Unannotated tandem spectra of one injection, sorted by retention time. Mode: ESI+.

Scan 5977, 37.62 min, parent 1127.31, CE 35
1109.69 999
500.87 640
994.89 551
494.99 367
1112.03 271
1112.78 230
339.12 215
333.13 203
1078.39 201
627.08 187
756.08 186
375.30 152
981.08 135
1077.35 132
332.12 125
1059.26 125
1083.17 124
1012.40 122
507.35 112
964.72 111
632.99 110
663.14 108
465.06 102
768.16 102
832.69 97
937.80 96
989.42 93
940.88 92
318.16 87
783.77 86
765.26 82
729.43 75
414.34 75
1094.94 70
1003.91 60
1110.51 60

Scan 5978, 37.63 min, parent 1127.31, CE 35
1097.52 999
1108.36 802
1117.45 523
1111.23 350
1100.01 312
1115.83 294
1110.32 277
1048.57 262
1067.97 257
952.59 225
690.59 205
729.57 205
797.48 185
1114.60 172
1112.65 146
1029.57 142
501.22 120
931.06 115
1013.63 113
893.09 88
992.01 88
1065.66 82
628.55 74
1081.38 74
548.09 68
870.34 48
665.20 48

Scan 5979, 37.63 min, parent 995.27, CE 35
980.23 999
725.56 920
675.15 892
833.57 837
973.35 631
890.99 583
983.86 566
881.43 501
936.90 439
707.84 374
880.11 358
678.51 342
897.29 323
849.40 323
968.88 291
719.80 262
737.13 230
951.42 200
963.67 199
351.32 185
683.50 167
874.74 153

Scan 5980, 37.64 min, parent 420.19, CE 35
294.93 999
258.71 645
222.97 495
402.39 475
240.79 362
270.73 361
376.29 136
294.29 128
252.89 127
145.06 89
403.17 87
132.72 78
410.56 72
204.95 62
401.51 55
383.93 45
411.92 43
216.90 43
300.62 38
228.90 38
358.20 34
284.94 34
359.97 33
277.18 33
227.21 33
404.88 30
407.36 29
245.41 29
174.11 28
150.08 27
251.40 25
371.44 23
272.43 23
330.20 22
242.20 22
160.71 22

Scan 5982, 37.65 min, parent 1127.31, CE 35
1111.06 999
1095.20 991
1062.24 888
1094.59 836
1107.18 447
1096.39 277
997.19 272
624.20 175
879.80 157
887.64 157
1117.53 151
1098.17 146
966.17 134
491.68 122
839.53 122
770.43 116
500.83 110
441.23 98
769.20 92
1004.60 86
467.34 63
1043.43 51
701.91 51

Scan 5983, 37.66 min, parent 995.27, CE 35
948.15 999
979.99 734
888.57 655
779.89 615
933.23 571
798.28 376
933.88 336
605.49 278
977.45 253
624.13 243
495.18 234
468.11 225
332.99 223
556.62 157
753.08 157
582.20 156
500.39 139
601.38 110
905.29 81

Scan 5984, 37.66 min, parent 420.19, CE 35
294.97 999
258.84 489
223.01 444
402.71 328
240.64 207
270.87 200
294.26 184
402.05 107
401.43 99
376.18 96
132.83 81
288.21 76
384.19 70
252.69 66
276.99 62
149.94 46
258.20 44
226.92 42
245.44 39
406.43 37
298.79 31
204.96 28
345.43 27
160.96 26
390.22 25
144.93 23
407.94 23
365.61 22
175.13 20

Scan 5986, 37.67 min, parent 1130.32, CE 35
917.32 999
1067.98 781
1097.40 756
1047.80 545
1076.07 517
1112.51 504
636.40 364
1064.23 235
1111.38 210
998.17 208
1017.21 198
968.61 185
979.61 185
1038.61 184
973.78 177
984.59 177
1065.42 141
962.21 126
1010.33 105
1130.07 91
966.23 83
349.34 70

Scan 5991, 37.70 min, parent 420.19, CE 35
294.94 999
222.91 533
402.35 518
270.67 341
258.82 323
240.78 251
376.04 145
258.08 114
403.25 107
401.45 85
383.27 74
132.95 63
252.66 57
382.40 51
204.80 51
366.36 48
339.95 44
235.18 44
174.13 42
244.93 42
346.30 39
126.87 35
388.35 34
289.26 32
390.18 30
217.06 29
371.66 26
281.03 26
358.15 25
410.94 25
365.43 24
175.05 24
361.06 23
163.06 23
288.32 23
269.54 21

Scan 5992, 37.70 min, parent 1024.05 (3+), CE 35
1009.63 999
1012.55 899
1008.76 805
970.33 784
1454.34 746
1341.66 483
1399.64 442
1003.67 386
968.23 370
1455.35 366
969.59 354
999.31 352
1342.59 343
1006.80 278
1445.95 274
1451.72 269
964.36 251
946.98 246
951.01 226
1398.91 222
962.22 216
960.88 214
1000.36 208
1423.71 206
967.47 203
1005.09 202
945.00 192
1013.34 186
995.21 186
1452.81 182
945.98 182
1464.82 177
1332.75 176
976.43 173
1370.13 166
1459.40 163

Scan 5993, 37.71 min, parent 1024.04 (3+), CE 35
1009.13 999
970.09 899
1454.25 681
1012.48 617
946.64 376
964.22 369
1399.21 339
1341.76 329
1003.08 291
993.11 263
967.71 258
1423.01 251
1455.13 248
1399.96 248
1005.26 225
985.92 205
1013.24 193
950.87 187
1009.88 186
1451.56 186
999.14 183
1000.37 173
990.71 169
1463.87 164
1423.85 162
1370.19 161
1446.29 144
1452.56 141
948.73 133
1006.36 132
958.20 131
995.04 130
1335.20 127
976.67 121
933.54 119
961.57 119

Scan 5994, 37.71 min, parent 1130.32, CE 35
839.05 999
1111.23 902
1047.39 804
1000.47 758
901.28 607
900.63 537
943.50 463
968.39 435
1093.11 424
866.30 400
1098.50 397
824.16 389
851.76 355
1109.89 355
1048.83 296
998.11 286
1108.75 273
913.27 273
1040.06 259
950.12 236
847.72 191
1096.49 180
1079.30 179
1097.64 168
945.49 157
1099.67 157
380.07 156
509.46 121

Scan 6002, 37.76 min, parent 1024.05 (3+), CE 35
970.30 999
1009.90 972
1009.05 818
1012.71 744
1454.44 739
964.45 559
1341.93 441
969.56 439
1003.28 391
998.82 374
1399.48 325
1332.59 313
1006.99 308
1452.06 303
967.64 299
940.87 287
1424.15 274
986.15 254
1459.04 238
957.92 219
1455.32 218
999.71 216
977.03 214
968.37 206
1011.98 188
944.99 186
933.44 184
1400.12 184
1004.12 178
1342.86 169
953.42 165
946.69 157
948.74 155
1014.84 155
1423.30 155
1335.69 154

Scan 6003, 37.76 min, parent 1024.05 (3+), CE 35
1009.24 999
969.95 715
1454.21 510
1012.89 373
1451.74 276
1399.13 264
967.57 258
1012.20 258
1341.73 246
976.42 216
963.76 190
993.50 168
964.39 163
1000.40 155
1399.94 152
1445.92 145
1005.99 141
998.84 140
946.74 140
1425.82 132
989.47 131
1423.32 127
1002.72 123
986.04 114
950.80 111
1370.07 111
1455.08 110
961.87 110
948.68 107
957.69 107
1342.54 106
1419.85 105
1464.08 105
1006.91 105
1443.05 105
987.03 104

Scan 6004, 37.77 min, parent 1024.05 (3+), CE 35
970.41 999
1009.98 815
1009.31 799
1012.65 571
1455.04 445
1399.75 380
964.26 309
1451.51 308
1455.87 305
999.68 289
976.58 281
1342.66 274
1452.33 266
1013.33 266
1423.38 264
1341.80 249
947.03 232
967.57 220
1400.69 217
962.54 215
1003.63 205
1371.12 199
1454.33 196
1005.90 189
995.30 179
951.67 178
998.79 177
964.88 176
1004.61 175
955.32 174
1008.42 170
971.17 161
1006.96 158
1398.98 158
989.50 148
1465.68 147

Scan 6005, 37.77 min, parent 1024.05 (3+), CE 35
1009.03 999
969.87 777
1454.21 741
1012.38 551
999.00 359
1003.30 299
1451.74 284
1398.86 253
1341.39 232
946.50 232
1422.78 230
963.90 206
1342.02 198
1000.36 196
1458.74 185
1423.52 176
1399.51 176
1369.90 156
995.24 151
1006.53 140
933.04 131
967.65 127
958.14 126
966.97 123
1332.98 122
1002.50 120
980.46 119
976.48 113
992.93 110
1005.61 101
1004.82 100
941.14 100
986.41 94
1009.90 88
1416.52 88
1450.64 84

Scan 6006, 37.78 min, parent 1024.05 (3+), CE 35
1009.45 999
1012.92 662
970.08 577
1454.66 568
970.77 468
1010.21 433
964.00 386
1342.13 358
1455.58 326
999.52 320
976.70 300
951.20 293
1424.19 289
1452.34 273
1399.86 270
1400.78 233
1004.08 232
1013.65 219
1007.38 215
1001.05 206
968.03 202
1342.98 201
964.81 200
946.87 190
958.71 181
1006.19 165
1003.17 152
961.38 151
995.95 150
934.12 146
993.77 136
980.98 135
949.60 133
990.71 132
986.59 131
1370.58 130

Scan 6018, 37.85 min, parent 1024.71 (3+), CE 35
1009.76 999
970.35 769
1008.89 768
964.13 647
1454.24 616
1012.48 559
1013.26 476
1003.78 420
1452.25 370
1006.87 369
1399.26 362
999.53 355
946.64 347
1454.94 332
1423.25 321
967.17 306
1341.54 300
1342.34 291
1459.02 255
1424.11 237
1400.07 234
1370.73 228
1445.75 222
976.24 219
1333.02 215
992.12 202
933.33 202
990.65 201
958.13 201
1005.50 186
1455.54 185
973.14 176
995.86 175
948.73 171
989.81 168
1425.53 167

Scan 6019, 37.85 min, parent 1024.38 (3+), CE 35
1009.19 999
969.96 794
1454.49 306
1012.88 295
1399.15 294
1341.65 288
967.25 263
1455.13 254
993.44 218
1012.26 216
1423.28 214
1003.57 211
1452.22 202
964.21 193
1453.85 187
1399.94 179
999.04 170
976.28 159
1458.77 153
1342.44 149
946.94 143
967.99 139
1463.92 135
948.86 131
1006.75 127
951.06 126
977.27 121
1000.85 120
990.38 119
1370.49 118
1445.84 118
1005.94 117
961.56 111
933.56 108
986.07 107
980.93 104

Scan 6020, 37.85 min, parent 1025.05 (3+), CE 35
1009.53 999
1012.69 530
970.16 397
1455.14 333
1454.31 296
1399.22 280
1003.28 274
970.96 240
1423.66 200
1400.13 197
968.24 185
999.17 182
1451.67 174
964.61 172
1446.17 171
1342.37 167
946.10 153
1341.72 150
961.05 146
1443.39 145
993.45 143
1370.78 138
1006.77 138
1005.86 136
946.95 132
1004.21 123
1000.86 117
990.61 116
948.71 113
1343.26 113
1007.47 109
987.51 109
1000.05 106
1013.51 105
962.17 104
1410.91 103

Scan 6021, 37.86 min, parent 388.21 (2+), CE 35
379.33 999
328.81 427
314.81 202
357.35 193
217.02 131
559.28 99
630.33 86
364.32 49
631.31 38
442.24 37
365.27 35
337.66 35
370.24 34
306.64 28
334.64 27
372.79 26
560.33 22
274.15 22
117.89 21
348.68 21

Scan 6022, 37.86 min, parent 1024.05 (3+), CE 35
1009.08 999
1012.39 566
1454.14 468
969.79 447
1399.10 365
1341.44 288
963.81 256
1003.20 244
998.83 237
993.21 178
1451.67 174
1422.83 169
967.37 167
946.68 158
976.26 144
986.26 138
1006.49 134
957.75 129
1458.57 127
1423.56 123
1445.39 121
980.74 106
1256.05 103
948.64 100
990.20 99
1425.80 97
961.23 95
941.03 84
1487.24 82
1471.42 78
939.16 78
944.70 77
1005.15 77
1364.18 75
950.78 74
962.00 72

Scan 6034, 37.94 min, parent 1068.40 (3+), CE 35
1528.17 999
1050.53 876
1019.11 803
1052.95 685
1056.41 677
1013.22 640
988.59 603
1435.42 500
1013.92 415
1007.56 405
1519.31 387
1464.15 360
1492.35 356
1417.83 353
1436.13 318
982.89 288
1051.20 285
1483.81 271
1044.68 270
1520.06 260
1004.01 253
1426.76 252
995.29 247
1418.56 245
1047.72 239
1409.09 237
1510.35 229
1528.99 213
989.71 198
1046.91 197
1493.02 194
1009.84 190
1511.21 182
939.91 166
1024.42 162
969.55 160

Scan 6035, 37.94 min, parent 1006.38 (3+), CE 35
995.25 999
981.73 571
975.94 523
1326.15 487
989.48 474
963.10 467
991.40 447
970.32 435
962.49 374
926.99 346
1317.14 297
992.14 295
988.69 260
956.82 255
1225.14 246
1325.38 209
1443.10 201
1318.07 199
986.27 194
1226.07 180
980.43 177
985.56 162
920.99 160
957.55 159
1168.64 138
953.39 130
994.41 129
1443.97 129
966.89 129
952.27 128
1308.68 126
921.79 125
883.41 122
976.76 122
942.22 114
1326.90 113

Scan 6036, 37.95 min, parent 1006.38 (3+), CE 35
995.00 999
989.24 892
962.69 793
991.61 584
975.86 507
926.88 407
1325.75 362
981.93 357
956.98 340
1443.19 265
970.04 261
921.05 251
1168.09 247
1317.65 225
1225.16 219
981.33 215
1316.76 188
1326.49 178
953.35 169
921.91 153
966.72 151
958.88 150
902.27 132
952.19 125
994.35 124
995.78 123
985.44 121
961.09 119
915.65 119
1381.71 118
983.89 117
957.97 116
1308.83 109
884.33 105
938.06 105
1434.71 103

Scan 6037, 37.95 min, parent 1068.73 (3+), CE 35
1019.29 999
1528.25 963
988.75 752
1056.62 745
1013.36 726
1007.59 718
1053.18 678
1050.50 676
1418.64 528
1520.04 512
1436.16 445
1492.71 402
1529.06 390
1435.43 375
1464.24 370
1051.21 340
1427.07 317
982.68 309
1519.17 273
1484.10 241
1417.68 239
1047.75 236
995.61 206
1455.53 196
1510.96 193
1014.08 188
1409.11 184
1010.05 167
1409.91 165
1047.01 165
1474.79 155
969.48 146
996.52 144
1044.78 143
1482.61 143
963.92 140

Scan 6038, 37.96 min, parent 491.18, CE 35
472.81 999
328.98 584
344.15 417
446.71 331
364.32 309
149.98 258
347.46 235
339.13 231
245.10 228
464.20 218
397.42 217
371.14 214
429.50 205
392.47 201
474.27 201
473.47 189
481.72 148
217.15 146
475.34 141
462.48 137
447.52 126
376.28 125
306.16 125
414.11 118
468.93 117
373.21 116
337.08 100
482.90 96
152.12 96
177.22 90
343.24 90
404.53 89
422.38 86
314.23 85
316.13 85
243.94 82

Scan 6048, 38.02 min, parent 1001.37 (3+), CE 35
989.80 999
984.03 826
986.40 730
951.69 516
957.47 407
1318.17 401
921.86 328
945.92 293
1309.58 254
970.72 248
976.44 196
1435.70 162
1427.03 141
964.83 140
980.37 128
977.95 125
981.08 112
935.44 104
958.39 104
963.67 102
1420.09 102
897.19 97
952.59 96
1428.14 93
916.28 91
972.09 90
1373.22 84
1437.11 82
946.93 74
947.87 72
902.84 71
974.54 70
966.87 70
1418.20 68
967.63 68
942.03 65

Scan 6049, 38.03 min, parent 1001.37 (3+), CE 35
990.19 999
986.59 887
957.94 653
921.95 632
984.47 622
983.85 572
951.66 554
1318.56 386
976.60 359
957.32 332
946.15 269
989.39 253
980.67 244
1317.87 177
970.96 175
1420.63 174
910.47 164
1435.64 157
916.16 156
1309.18 150
948.21 149
1309.85 142
1436.43 139
1428.24 138
1437.63 135
941.94 131
952.52 129
981.49 128
977.52 124
1382.38 120
967.11 117
947.33 116
1310.47 110
1300.82 107
1427.07 102
964.06 102

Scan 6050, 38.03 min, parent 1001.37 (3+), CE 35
990.26 999
984.26 824
952.05 795
986.85 792
957.92 566
922.18 531
946.36 344
989.59 306
1318.27 306
1319.05 268
916.44 262
970.96 217
977.17 187
981.21 176
1309.87 166
947.70 156
978.33 155
942.99 148
985.12 148
965.38 142
1429.19 141
1420.62 133
1435.81 128
910.79 114
1301.50 111
1427.24 110
1371.85 105
980.40 103
1428.12 103
964.57 103
1308.80 99
1382.63 98
1310.59 94
966.78 94
953.23 93
1436.44 86

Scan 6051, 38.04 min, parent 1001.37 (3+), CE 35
983.83 999
986.38 782
989.67 618
1318.07 597
951.61 590
957.38 558
921.70 396
980.45 338
915.88 326
945.48 303
976.51 289
970.68 261
941.21 226
1371.05 194
1428.25 193
1437.41 190
977.99 177
1435.42 174
1309.33 168
946.19 148
1427.14 146
964.91 145
942.19 142
1308.65 139
939.98 137
1419.82 124
1307.46 117
967.19 114
984.50 114
933.15 114
963.72 113
946.92 112
953.38 112
974.85 107
1382.06 96
1300.24 95

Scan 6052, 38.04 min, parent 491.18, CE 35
473.29 999
176.89 888
344.04 766
456.55 608
439.19 528
481.90 431
338.80 396
231.06 329
329.17 323
347.15 307
429.44 269
362.27 268
447.32 264
419.16 256
445.23 252
399.36 220
358.83 217
458.66 198
315.19 193
308.15 170
491.20 151
373.31 142
267.17 141
472.54 130
285.03 125
284.20 120
220.06 116
255.22 115
414.10 115
477.59 115
215.36 115
316.06 106
430.06 105
400.29 103
244.90 99
291.10 98

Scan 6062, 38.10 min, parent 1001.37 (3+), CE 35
989.94 999
984.30 755
986.60 647
957.93 472
922.01 372
946.08 297
951.57 263
1318.63 260
952.18 259
978.04 206
970.80 202
916.27 194
957.32 194
1317.79 192
983.65 187
1309.40 168
1427.24 155
976.94 155
980.75 146
1420.71 142
903.22 126
1435.72 125
1310.12 109
964.63 106
1437.48 106
947.18 103
910.58 102
965.61 98
971.99 96
948.28 91
953.30 91
1429.27 89
963.55 85
1436.58 80
1382.23 77
1428.39 77

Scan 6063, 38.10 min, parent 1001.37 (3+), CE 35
984.13 999
989.84 892
986.54 686
957.54 572
951.70 419
980.63 374
1318.17 371
921.78 356
1309.61 288
916.07 224
946.23 218
970.73 193
976.46 181
942.36 171
978.24 158
1420.21 157
1435.59 152
1427.79 150
910.18 144
983.50 132
1437.60 128
1382.24 127
1300.64 122
1428.71 119
1419.17 117
971.91 110
1371.30 104
964.88 93
1373.44 84
1353.78 83
985.81 74
948.03 73
941.54 73
1436.80 72
963.14 71
954.73 69

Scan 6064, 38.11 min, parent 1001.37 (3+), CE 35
990.05 999
984.50 909
987.01 552
922.04 477
951.93 408
958.21 348
957.60 309
1319.06 258
946.16 255
952.59 249
1318.24 243
971.03 230
976.67 229
981.26 188
990.85 180
1436.24 176
1310.09 167
916.37 165
947.00 144
986.11 141
1438.10 135
922.77 132
1429.40 122
1428.23 121
910.45 120
1420.61 113
1301.23 109
964.10 107
983.61 106
948.07 103
980.51 102
978.37 98
968.04 95
942.54 90
972.29 90
1418.67 82

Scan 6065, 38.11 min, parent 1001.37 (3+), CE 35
984.02 999
989.67 840
986.33 652
951.72 514
957.41 455
1317.78 425
921.82 413
980.46 362
1309.35 328
915.95 319
945.65 299
970.56 288
1435.62 252
1437.39 222
948.23 194
983.35 188
976.47 176
977.96 173
1426.80 163
964.87 153
1382.08 133
946.45 126
1318.42 123
902.76 119
1429.02 117
974.53 116
1297.64 114
953.28 102
1361.91 96
942.39 94
1428.00 91
1301.20 90
967.58 89
963.97 89
934.50 86
1362.64 82

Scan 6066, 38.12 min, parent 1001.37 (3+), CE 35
990.54 999
957.97 576
952.34 566
987.04 523
984.87 509
922.35 464
984.26 444
1318.67 382
989.88 320
977.07 315
946.55 277
980.81 258
986.34 252
971.45 235
1436.24 224
964.98 169
978.38 168
947.48 165
1310.72 160
942.85 150
1310.05 131
1429.13 131
1427.64 129
953.33 127
1319.44 126
916.31 121
936.84 113
948.67 105
967.93 102
916.96 100
910.37 95
1309.29 93
941.64 91
1437.18 84
903.37 82
1420.25 80

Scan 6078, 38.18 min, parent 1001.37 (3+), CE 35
986.53 999
989.77 979
983.84 794
957.58 779
951.65 650
921.86 504
984.52 435
946.07 399
1318.48 387
980.77 337
1309.29 315
1317.85 265
1435.69 230
915.79 227
971.16 224
1310.01 211
976.57 203
970.49 171
1428.33 167
936.63 159
1437.39 153
1300.64 145
942.54 144
977.77 140
1382.57 135
985.77 134
916.42 131
948.19 129
1419.71 129
1371.24 124
1427.47 120
964.43 118
963.37 114
1426.78 108
947.25 100
972.45 96

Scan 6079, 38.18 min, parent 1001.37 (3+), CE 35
984.20 999
986.58 687
951.94 656
957.74 571
990.21 509
989.55 466
922.02 317
916.06 250
946.27 240
1318.65 219
970.83 187
1317.73 176
1309.14 174
978.20 152
980.46 149
1435.76 131
1427.14 125
1309.84 121
976.40 115
965.38 110
947.85 107
1437.65 105
902.87 100
981.21 90
948.60 89
1420.20 86
1301.27 86
916.76 82
958.54 80
1428.23 77
977.23 77
1436.46 75
961.46 69
936.69 68
1429.01 67
971.85 58

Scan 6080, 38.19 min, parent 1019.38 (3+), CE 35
1002.12 999
969.92 986
1007.80 962
975.58 849
1004.40 708
963.98 455
939.92 422
994.52 385
998.82 289
1336.51 283
960.28 280
1345.54 260
988.67 258
1462.71 254
965.27 239
934.02 212
1005.15 211
969.23 207
1344.87 192
966.11 188
982.93 170
998.17 136
964.63 133
954.62 130
972.13 122
932.68 118
920.91 118
981.75 113
1409.28 110
1346.35 107
957.25 105
1001.28 105
1453.95 100
976.69 94
959.20 92
1324.71 82

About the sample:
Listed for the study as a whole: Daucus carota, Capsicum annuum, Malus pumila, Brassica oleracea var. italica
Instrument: LTQ-FT (Thermo Fisher Scientific)
This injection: isolate: KDRI2022_SE62_KP013; organism: Spinacia oleracea; tissue: shoot
Study: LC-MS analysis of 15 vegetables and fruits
